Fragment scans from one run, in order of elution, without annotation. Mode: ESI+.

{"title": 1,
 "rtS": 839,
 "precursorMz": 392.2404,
 "mz": [306.258,307.231,308.184,309.160,363.277,374.296],
 "intensity": [29,100,40,4,5,8]}

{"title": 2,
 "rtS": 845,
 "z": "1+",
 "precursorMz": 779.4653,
 "mz": [403.268,593.759,594.789,602.824,639.914,681.655,694.446,695.481,697.891,715.951,719.433,720.520,736.296,761.966],
 "intensity": [18,26,100,20,20,27,56,21,17,17,33,26,20,56]}

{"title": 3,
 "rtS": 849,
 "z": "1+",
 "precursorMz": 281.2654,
 "mz": [149.010,151.054,165.078,207.045,245.183,246.210,263.211,264.208],
 "intensity": [3,3,3,6,14,44,41,100]}

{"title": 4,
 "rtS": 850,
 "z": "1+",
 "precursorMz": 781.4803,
 "mz": [390.223,392.200,413.280,661.643,683.433,696.458,697.283,721.571,723.452,738.391,743.164,763.563,764.591,772.458],
 "intensity": [100,11,10,13,11,9,17,14,17,9,10,36,47,11]}

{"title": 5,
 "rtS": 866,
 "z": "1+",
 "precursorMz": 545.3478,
 "mz": [157.040,184.005,266.258,460.324,469.265,484.371,485.349,487.328,489.337,508.869,526.983,527.680,528.562,537.460],
 "intensity": [23,17,31,21,27,28,39,87,18,17,67,100,30,21]}

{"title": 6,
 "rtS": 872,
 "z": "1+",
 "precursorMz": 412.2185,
 "mz": [257.090,313.152,355.150,356.158,369.215,412.220],
 "intensity": [4,21,100,79,5,81]}

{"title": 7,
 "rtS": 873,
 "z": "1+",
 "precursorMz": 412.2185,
 "mz": [313.166,355.242,356.192,369.251],
 "intensity": [9,35,100,13]}

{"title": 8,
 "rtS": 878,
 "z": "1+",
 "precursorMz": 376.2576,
 "mz": [264.087,293.188,294.251,302.275,303.233,319.187,320.148,358.407,359.290],
 "intensity": [3,23,3,15,4,29,100,33,7]}

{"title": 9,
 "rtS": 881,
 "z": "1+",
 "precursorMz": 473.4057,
 "mz": [277.131,361.220,388.166,389.028,391.169,415.290,417.298,427.275,429.256,431.256,437.449,441.358,455.287,456.223],
 "intensity": [16,14,20,20,19,21,57,13,19,47,19,21,100,59]}

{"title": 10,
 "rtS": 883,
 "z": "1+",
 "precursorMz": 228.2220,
 "mz": [191.134,192.145,193.169,210.194,211.183],
 "intensity": [9,15,34,28,100]}

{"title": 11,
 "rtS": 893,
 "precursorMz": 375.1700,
 "mz": [263.046,319.109,375.172],
 "intensity": [26,100,100]}

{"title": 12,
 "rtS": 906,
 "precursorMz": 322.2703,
 "mz": [321.233,321.263,322.139,322.174,322.187,322.208,322.270,322.331,322.347,322.363,322.382,322.399],
 "intensity": [14,27,1,1,1,1,100,1,1,1,1,1]}

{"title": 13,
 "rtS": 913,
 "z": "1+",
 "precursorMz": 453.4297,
 "mz": [109.101,128.954,149.060,181.083,195.099,259.063,312.261,312.908,321.240,375.210,379.280,393.291,397.154,435.388],
 "intensity": [27,48,40,26,61,44,31,28,100,26,71,47,54,24]}

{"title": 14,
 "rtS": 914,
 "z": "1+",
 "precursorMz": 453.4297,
 "mz": [210.116,226.183,227.173,228.189,312.306,365.365,379.296,393.253,394.194,395.302,407.289,417.451,435.343,436.400],
 "intensity": [5,56,100,53,9,5,8,19,4,7,4,6,43,12]}

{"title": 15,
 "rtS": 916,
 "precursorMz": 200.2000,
 "mz": [102.091,200.201],
 "intensity": [1,100]}

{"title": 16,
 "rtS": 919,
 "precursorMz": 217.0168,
 "mz": [111.074,123.075,125.140,147.095,149.057,155.128,157.070,161.056,173.117,174.067,175.218,176.064,189.134,199.082],
 "intensity": [13,6,6,11,6,46,65,33,83,8,34,36,27,100]}

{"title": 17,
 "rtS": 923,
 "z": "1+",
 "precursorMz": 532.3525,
 "mz": [319.109,375.171,431.233,487.296,532.352],
 "intensity": [4,100,91,30,48]}

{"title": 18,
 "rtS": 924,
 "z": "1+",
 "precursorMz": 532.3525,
 "mz": [431.278,487.299],
 "intensity": [27,100]}

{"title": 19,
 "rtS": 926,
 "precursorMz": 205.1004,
 "mz": [95.070,109.026,121.002,134.980,145.125,146.985,149.099,159.070,160.994,163.129,163.884,177.144,187.102,188.097],
 "intensity": [11,14,31,100,12,27,58,16,9,36,56,24,44,13]}

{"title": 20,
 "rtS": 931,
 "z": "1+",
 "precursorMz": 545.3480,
 "mz": [184.007,185.004,295.283,460.005,485.333,486.392,487.378,489.463,526.572,527.457,528.273],
 "intensity": [100,19,4,3,4,5,4,3,20,63,6]}

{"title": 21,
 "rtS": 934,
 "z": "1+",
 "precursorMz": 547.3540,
 "mz": [487.418,489.396,505.312,529.517,530.385,547.353],
 "intensity": [21,5,10,16,100,24]}

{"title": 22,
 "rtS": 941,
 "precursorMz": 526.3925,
 "mz": [227.178,385.305,508.540,509.435],
 "intensity": [21,39,8,100]}

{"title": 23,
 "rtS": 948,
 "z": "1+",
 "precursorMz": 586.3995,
 "mz": [487.341,525.393,526.307,567.941,568.776,569.492],
 "intensity": [11,3,8,3,11,100]}

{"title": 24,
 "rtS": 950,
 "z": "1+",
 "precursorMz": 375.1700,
 "mz": [263.047,319.109,375.172],
 "intensity": [46,100,60]}

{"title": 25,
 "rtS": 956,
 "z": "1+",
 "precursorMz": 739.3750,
 "mz": [253.231,487.502,488.427,509.412,526.373,531.370,544.589,545.481,641.833,679.243,683.884,704.640,721.736,722.644],
 "intensity": [55,39,48,15,9,26,18,100,11,18,15,14,27,18]}

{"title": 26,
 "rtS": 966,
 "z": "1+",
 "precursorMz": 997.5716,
 "mz": [509.289,510.318,511.307],
 "intensity": [57,100,60]}

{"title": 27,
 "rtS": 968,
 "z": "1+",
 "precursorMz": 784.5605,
 "mz": [245.172,263.268,280.152,281.249,298.204,487.263,728.499,765.472,766.512],
 "intensity": [4,6,9,5,100,21,37,5,45]}

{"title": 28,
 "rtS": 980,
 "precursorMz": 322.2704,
 "mz": [123.063,124.106,147.097,221.236,222.223,245.152,263.158,266.280,267.179,286.266,287.291,294.037,304.230,305.237],
 "intensity": [6,5,6,5,5,7,12,8,5,6,12,5,100,80]}

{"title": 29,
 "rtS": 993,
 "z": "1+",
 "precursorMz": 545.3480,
 "mz": [104.107,105.110,184.073,185.077,526.319,527.334],
 "intensity": [46,8,100,22,4,6]}

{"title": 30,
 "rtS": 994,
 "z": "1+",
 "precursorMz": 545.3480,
 "mz": [167.966,183.981,185.002,318.275,428.425,457.495,459.785,485.338,487.347,489.290,503.110,526.363,527.363,528.295],
 "intensity": [6,30,6,5,6,4,7,65,10,7,4,29,100,17]}

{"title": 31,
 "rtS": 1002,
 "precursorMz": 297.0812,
 "mz": [151.107,181.199,219.133,251.214,261.250,279.265,280.295,281.090],
 "intensity": [4,3,14,4,9,61,13,100]}

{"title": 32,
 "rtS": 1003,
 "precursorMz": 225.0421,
 "mz": [105.040,122.991,151.168,165.195,167.112,179.183,183.097,189.174,197.150,206.183,207.121,208.209,208.981,210.985],
 "intensity": [6,5,6,6,6,4,6,12,9,8,100,20,44,9]}

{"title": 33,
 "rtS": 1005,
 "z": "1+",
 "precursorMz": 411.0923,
 "mz": [217.006,326.295,333.253,339.341,350.655,351.386,354.357,355.316,365.359,375.424,392.342,393.366,394.487,395.395],
 "intensity": [27,9,12,9,12,19,47,29,10,12,42,100,22,14]}

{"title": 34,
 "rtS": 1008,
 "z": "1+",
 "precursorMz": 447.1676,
 "mz": [141.078,159.031,176.945,215.090,222.996,241.098,258.966,271.197,279.097,289.199,335.127,389.357,391.154,429.347],
 "intensity": [3,4,5,11,12,8,18,20,25,4,100,4,94,9]}

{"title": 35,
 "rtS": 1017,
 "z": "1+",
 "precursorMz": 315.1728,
 "mz": [117.020,121.033,193.111,195.056,297.219],
 "intensity": [100,3,14,5,11]}

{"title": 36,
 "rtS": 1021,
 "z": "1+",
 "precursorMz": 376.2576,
 "mz": [209.137,264.199,292.239,293.232,294.345,302.290,303.280,316.317,319.112,320.161,321.125,357.441,358.337,359.305],
 "intensity": [10,7,9,64,14,35,6,7,37,100,6,9,76,29]}

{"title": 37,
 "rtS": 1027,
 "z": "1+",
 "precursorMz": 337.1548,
 "mz": [109.072,137.072,153.107,179.185,195.112,209.179,215.096,235.202,263.241,277.242,279.304,291.307,309.318,319.294],
 "intensity": [4,7,5,5,5,6,7,4,6,9,8,6,9,100]}

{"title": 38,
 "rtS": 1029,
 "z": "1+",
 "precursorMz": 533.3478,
 "mz": [194.984,390.302,392.416,413.266,441.279,473.397,475.389,477.337,487.466,488.342,497.461,515.304,516.334,524.910],
 "intensity": [34,18,43,24,19,32,51,41,21,61,15,100,30,57]}

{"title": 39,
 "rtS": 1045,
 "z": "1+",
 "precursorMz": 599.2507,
 "mz": [175.015,181.026,184.073,185.077,227.046,257.057,283.109,313.120,369.182,487.127,543.190,599.252],
 "intensity": [4,5,55,6,4,3,10,54,19,18,100,36]}

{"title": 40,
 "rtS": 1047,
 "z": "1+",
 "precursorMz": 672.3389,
 "mz": [459.436,560.661,561.362,574.326,587.145,596.227,611.586,612.480,613.188,614.350,617.200,629.423,654.266,655.521],
 "intensity": [4,9,8,4,6,4,5,12,5,8,100,5,15,35]}

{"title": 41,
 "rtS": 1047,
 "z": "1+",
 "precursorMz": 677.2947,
 "mz": [128.953,184.074,409.174,410.178,471.131,621.234,622.246,677.297],
 "intensity": [1,2,25,2,5,20,2,100]}

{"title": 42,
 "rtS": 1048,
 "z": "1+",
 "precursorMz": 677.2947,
 "mz": [471.189,472.257,519.367,564.526,592.298,617.511,619.141,620.096,621.260,622.372,645.841,658.854,659.578,660.596],
 "intensity": [33,7,7,13,14,7,7,9,100,21,6,8,15,14]}

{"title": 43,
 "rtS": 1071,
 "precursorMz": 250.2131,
 "mz": [135.112,138.110,140.159,161.056,175.168,177.159,179.155,190.140,191.047,208.179,222.157,231.229,232.177,233.140],
 "intensity": [13,19,15,11,24,10,15,15,14,12,11,9,100,76]}

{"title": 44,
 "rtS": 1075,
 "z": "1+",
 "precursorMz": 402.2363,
 "mz": [218.854,283.276,311.228,318.216,319.350,342.350,343.316,344.303,365.431,367.350,370.338,383.433,384.426,385.364],
 "intensity": [13,33,11,100,14,21,13,15,29,14,15,31,100,50]}

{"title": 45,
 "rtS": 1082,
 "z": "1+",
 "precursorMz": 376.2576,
 "mz": [208.085,293.230,294.364,302.214,303.280,316.297,318.362,319.159,320.263,333.109,334.299,340.359,358.389,359.334],
 "intensity": [7,89,6,45,7,8,9,18,46,6,7,8,100,47]}

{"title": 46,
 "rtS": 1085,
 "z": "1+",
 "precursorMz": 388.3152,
 "mz": [244.925,255.186,269.318,298.285,303.053,304.068,315.332,328.154,331.225,332.344,345.391,353.439,370.291,371.299],
 "intensity": [8,7,10,6,13,6,6,10,6,14,4,5,66,100]}

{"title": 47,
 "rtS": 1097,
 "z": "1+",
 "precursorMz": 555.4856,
 "mz": [177.071,243.146,261.156,278.184,327.223,328.162,329.240,415.345,471.215,495.402,497.362,537.222,538.346,546.821],
 "intensity": [4,20,32,100,4,8,4,16,4,7,8,14,16,8]}

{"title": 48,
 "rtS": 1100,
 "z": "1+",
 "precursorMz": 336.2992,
 "mz": [194.046,198.087,206.206,209.102,225.178,252.109,276.145,278.167,280.145,281.239,290.217,294.229,318.250,319.243],
 "intensity": [9,8,10,9,8,8,19,8,17,9,11,9,100,41]}

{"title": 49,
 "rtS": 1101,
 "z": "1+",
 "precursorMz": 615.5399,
 "mz": [140.064,364.332,460.496,475.541,476.496,502.536,503.517,504.494],
 "intensity": [4,4,10,5,37,24,100,5]}

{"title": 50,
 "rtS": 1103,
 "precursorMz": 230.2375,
 "mz": [71.049,74.082,88.006,89.109,97.081,100.009,102.057,103.023,116.048,117.025,130.102,131.106,144.122,145.184],
 "intensity": [9,13,100,55,8,10,88,53,39,23,9,13,11,12]}

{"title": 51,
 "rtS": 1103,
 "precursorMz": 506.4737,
 "mz": [128.953,166.088,206.838,206.977,246.267,254.030,279.700,365.270,396.351,422.160,470.264],
 "intensity": [50,52,23,20,22,22,100,44,20,39,20]}

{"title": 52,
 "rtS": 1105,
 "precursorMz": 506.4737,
 "mz": [244.276,278.203,279.141,365.344,393.362,422.224,424.224,446.342,447.410,448.369,449.499,450.310,488.349,489.383],
 "intensity": [14,53,60,51,100,24,17,21,15,22,26,23,71,78]}

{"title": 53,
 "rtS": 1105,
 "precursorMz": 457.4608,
 "mz": [128.955,157.868,169.012,191.825,201.128,228.232,229.236,230.047,230.239,239.149,336.075,350.781,357.271,401.220],
 "intensity": [13,12,10,11,10,38,100,13,49,9,9,10,9,13]}

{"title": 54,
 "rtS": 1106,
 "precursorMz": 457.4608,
 "mz": [228.252,229.241,230.204,439.411],
 "intensity": [56,100,57,3]}

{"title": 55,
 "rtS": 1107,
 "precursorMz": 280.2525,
 "mz": [164.161,165.100,178.142,184.209,243.231,244.231,245.216,262.256,263.246],
 "intensity": [4,3,3,3,4,7,41,22,100]}

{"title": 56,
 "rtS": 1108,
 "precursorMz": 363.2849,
 "mz": [133.013,151.057,195.094,241.072,247.146,251.070,303.260,305.329,306.271,307.119,321.190,327.236,345.278,346.232],
 "intensity": [7,5,15,9,5,5,5,9,5,100,5,6,49,9]}

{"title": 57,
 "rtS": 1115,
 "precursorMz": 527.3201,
 "mz": [135.024,149.131,191.059,297.192,398.124,454.134,467.472,469.248,484.376,509.496,510.342],
 "intensity": [7,5,98,3,84,62,4,4,5,26,100]}

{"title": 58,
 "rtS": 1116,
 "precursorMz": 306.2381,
 "mz": [99.111,164.124,191.205,194.184,218.219,220.845,246.123,250.232,251.049,270.213,271.253,287.357,288.296,289.209],
 "intensity": [8,11,8,7,8,9,16,18,21,12,33,9,100,57]}

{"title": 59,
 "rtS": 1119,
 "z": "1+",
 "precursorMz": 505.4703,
 "mz": [163.041,177.114,228.220,243.139,261.167,278.174,278.778,363.315,364.314,392.428,446.312,447.419,487.384,488.323],
 "intensity": [3,6,6,15,21,100,4,4,25,4,4,6,36,56]}

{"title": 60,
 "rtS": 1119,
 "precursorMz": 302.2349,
 "mz": [95.929,186.031,191.067,205.042,235.749,274.162,302.236],
 "intensity": [1,1,1,1,1,1,100]}

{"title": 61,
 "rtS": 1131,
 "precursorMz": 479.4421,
 "mz": [109.101,125.000,156.054,157.062,163.015,181.026,184.072,205.030,206.038,317.154,318.162,367.137,419.255,420.258],
 "intensity": [5,22,29,7,55,16,11,6,5,7,60,18,100,60]}

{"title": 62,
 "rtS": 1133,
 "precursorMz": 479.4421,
 "mz": [250.183,251.194,252.187,318.199,367.169,368.307,391.417,405.375,419.360,420.332,421.302,443.446,461.368,462.349],
 "intensity": [57,100,66,7,20,7,10,10,40,36,16,7,41,15]}

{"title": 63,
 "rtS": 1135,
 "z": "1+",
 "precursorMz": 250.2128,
 "mz": [110.092,123.025,134.988,138.185,151.183,161.112,162.167,204.132,208.210,215.171,231.222,232.233,233.157,235.227],
 "intensity": [6,10,8,11,8,6,32,8,11,7,34,100,41,10]}

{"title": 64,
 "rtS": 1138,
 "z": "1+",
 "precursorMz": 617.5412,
 "mz": [461.499,462.478,476.505,477.474,478.478,502.511,503.495,504.483,505.473],
 "intensity": [6,9,13,25,6,9,55,100,25]}

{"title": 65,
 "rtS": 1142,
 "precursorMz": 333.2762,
 "mz": [123.051,149.106,151.170,191.213,193.085,211.215,235.229,263.251,275.300,286.250,287.267,289.324,315.281,316.328],
 "intensity": [17,18,19,11,11,21,10,13,11,43,10,9,100,15]}

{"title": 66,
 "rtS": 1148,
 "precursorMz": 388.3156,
 "mz": [99.912,111.922,129.932,133.085,157.122,164.150,203.180,294.300,300.229,340.169,371.229,388.319],
 "intensity": [3,15,6,8,3,3,4,3,20,5,7,100]}

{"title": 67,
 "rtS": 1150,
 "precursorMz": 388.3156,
 "mz": [137.044,235.204,248.271,267.286,303.122,317.291,328.298,332.279,340.272,345.960,347.180,352.349,370.361,371.316],
 "intensity": [7,24,7,7,11,9,14,33,9,9,6,6,45,100]}

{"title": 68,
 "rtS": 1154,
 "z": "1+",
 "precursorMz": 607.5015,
 "mz": [273.175,294.249,357.317,487.251,497.469,519.481,523.384,547.459,549.577,551.365,572.480,589.526,590.429,591.472],
 "intensity": [12,19,12,17,9,10,48,20,25,33,9,100,39,13]}

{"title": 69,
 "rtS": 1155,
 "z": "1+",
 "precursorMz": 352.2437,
 "mz": [165.142,193.052,194.133,210.091,292.162,293.148,294.281,306.193,310.337,316.197,317.320,333.657,334.305,335.274],
 "intensity": [9,7,11,7,9,10,6,11,8,10,11,7,88,100]}

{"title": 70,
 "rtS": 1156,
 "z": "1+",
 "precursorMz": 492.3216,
 "mz": [403.719,407.231,419.275,432.288,474.544,475.321],
 "intensity": [3,4,3,3,24,100]}

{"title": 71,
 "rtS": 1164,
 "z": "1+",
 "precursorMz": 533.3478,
 "mz": [293.211,392.295,445.393,451.136,459.461,473.383,475.375,477.436,487.169,488.401,497.470,515.383,516.516,525.041],
 "intensity": [11,41,18,15,10,40,18,13,25,26,13,100,19,38]}

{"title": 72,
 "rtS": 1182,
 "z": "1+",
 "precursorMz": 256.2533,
 "mz": [150.081,164.094,219.221,220.183,221.170,237.276,238.205,239.183],
 "intensity": [3,3,4,60,10,5,100,18]}

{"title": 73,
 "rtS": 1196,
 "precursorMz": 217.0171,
 "mz": [111.039,119.099,121.055,133.155,153.156,154.994,157.003,161.136,173.060,174.092,175.096,189.229,199.142,200.037],
 "intensity": [7,10,8,24,6,61,95,34,65,6,42,22,100,13]}

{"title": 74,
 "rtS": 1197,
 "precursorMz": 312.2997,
 "mz": [123.079,151.128,152.097,191.089,192.183,228.163,239.222,252.277,270.241,276.279,284.313,294.256,295.257],
 "intensity": [4,5,7,3,4,3,4,5,4,14,100,42,9]}

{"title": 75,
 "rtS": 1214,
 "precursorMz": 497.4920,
 "mz": [238.181,242.273,243.247,244.241,254.230,255.212,256.243,409.423,423.411,437.335,439.367,441.326,479.375,480.457],
 "intensity": [6,29,53,31,55,100,61,9,6,17,10,18,54,15]}

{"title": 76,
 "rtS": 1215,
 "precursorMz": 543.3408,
 "mz": [253.142,283.219,290.015,349.231,403.417,458.495,483.117,485.314,487.191,507.433,511.566,524.672,525.414,526.235],
 "intensity": [23,17,17,18,18,36,39,41,100,18,18,23,71,60]}

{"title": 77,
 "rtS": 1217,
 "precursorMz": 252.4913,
 "mz": [109.091,123.020,125.098,138.114,151.028,183.104,193.093,194.978,196.101,211.032,217.127,234.142,235.147,236.266],
 "intensity": [5,6,4,4,10,13,10,8,7,19,44,17,100,6]}

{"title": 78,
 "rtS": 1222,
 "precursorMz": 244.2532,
 "mz": [88.036,89.025,102.055,103.134,116.036,116.996,130.072,159.191,173.221,187.122,201.179,206.258,224.242,241.280],
 "intensity": [100,40,93,48,41,23,14,12,17,35,13,18,18,12]}

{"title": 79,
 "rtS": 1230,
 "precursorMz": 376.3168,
 "mz": [233.146,293.196,294.203,302.199,316.177,317.260,319.362,320.239,321.053,341.290,348.431,358.258,359.273,360.190],
 "intensity": [5,25,6,18,100,5,8,10,37,4,6,66,13,4]}

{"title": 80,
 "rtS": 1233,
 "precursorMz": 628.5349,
 "mz": [460.411,583.516,598.540,628.537],
 "intensity": [14,100,3,60]}

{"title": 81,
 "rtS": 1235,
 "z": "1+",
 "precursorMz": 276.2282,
 "mz": [89.039,107.142,133.070,138.132,171.045,178.060,191.079,192.143,218.133,219.127,247.234,258.309,259.297,276.228],
 "intensity": [11,11,11,21,12,16,75,50,32,18,14,100,78,56]}

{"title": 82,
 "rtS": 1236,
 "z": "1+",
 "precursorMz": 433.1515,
 "mz": [159.061,215.164,223.044,245.017,271.221,279.114,321.069,335.229,377.162],
 "intensity": [3,11,8,10,11,33,28,86,100]}

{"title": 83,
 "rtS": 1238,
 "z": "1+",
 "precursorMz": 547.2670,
 "mz": [220.941,293.200,462.474,471.293,487.436,488.723,489.387,490.305,491.238,492.678,511.393,528.722,529.454,530.492],
 "intensity": [8,10,12,8,26,13,33,54,100,8,9,46,87,41]}

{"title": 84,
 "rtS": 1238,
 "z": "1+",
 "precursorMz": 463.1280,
 "mz": [109.101,123.080,123.116,128.953,149.060,193.013,195.137,210.184,297.124,385.031,403.319,405.331,407.916,445.369],
 "intensity": [62,40,79,100,79,82,68,60,53,46,51,95,44,67]}

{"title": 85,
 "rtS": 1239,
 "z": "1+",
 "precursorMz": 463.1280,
 "mz": [192.993,255.162,297.283,341.334,389.381,401.438,403.428,405.431,407.298,417.418,419.377,427.411,445.428,446.228],
 "intensity": [9,14,12,7,7,7,28,16,9,8,10,11,100,32]}

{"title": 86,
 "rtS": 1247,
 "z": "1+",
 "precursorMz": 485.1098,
 "mz": [133.023,242.184,243.183,244.208,351.269,424.333,425.333,427.350,429.153,441.217,466.401,467.361,468.363],
 "intensity": [7,81,100,21,4,4,3,3,3,3,7,22,6]}

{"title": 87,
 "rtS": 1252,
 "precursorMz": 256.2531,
 "mz": [124.131,150.123,157.045,164.168,185.131,199.128,219.196,220.145,221.152,237.237,238.177,239.181],
 "intensity": [3,4,3,4,4,4,9,41,46,4,75,100]}

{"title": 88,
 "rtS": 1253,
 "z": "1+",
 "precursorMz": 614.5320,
 "mz": [140.016,363.296,460.450,475.457,476.528,501.503,502.461,503.471,597.584,599.651],
 "intensity": [5,3,12,33,5,9,100,15,4,3]}

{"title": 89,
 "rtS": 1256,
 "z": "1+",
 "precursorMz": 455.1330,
 "mz": [213.239,375.158,381.346,391.229,395.227,396.379,397.255,399.308,409.426,419.331,423.423,436.436,437.350,438.365],
 "intensity": [13,24,11,11,19,11,25,26,17,15,11,29,100,23]}

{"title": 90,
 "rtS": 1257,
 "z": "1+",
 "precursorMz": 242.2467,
 "mz": [74.056,88.031,97.088,102.037,114.108,115.991,128.088,158.187,163.072,172.032,205.232,206.253,224.164,225.211],
 "intensity": [4,76,9,100,7,19,8,5,13,5,14,9,8,4]}

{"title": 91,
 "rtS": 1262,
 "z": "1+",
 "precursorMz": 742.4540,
 "mz": [319.094,457.380,501.041,626.441,644.593,657.487,682.400,683.535,684.557,686.402,699.248,706.500,724.707,725.613],
 "intensity": [55,45,45,51,56,100,89,55,74,45,58,63,61,37]}

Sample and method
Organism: Homo sapiens
MS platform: LTQ Orbitrap Velos
Sample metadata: material: Calu-3 2B4 cells; treatment: icMERS-CoV infection; method: lipidomics, positive mode; time: 18 hours
Project: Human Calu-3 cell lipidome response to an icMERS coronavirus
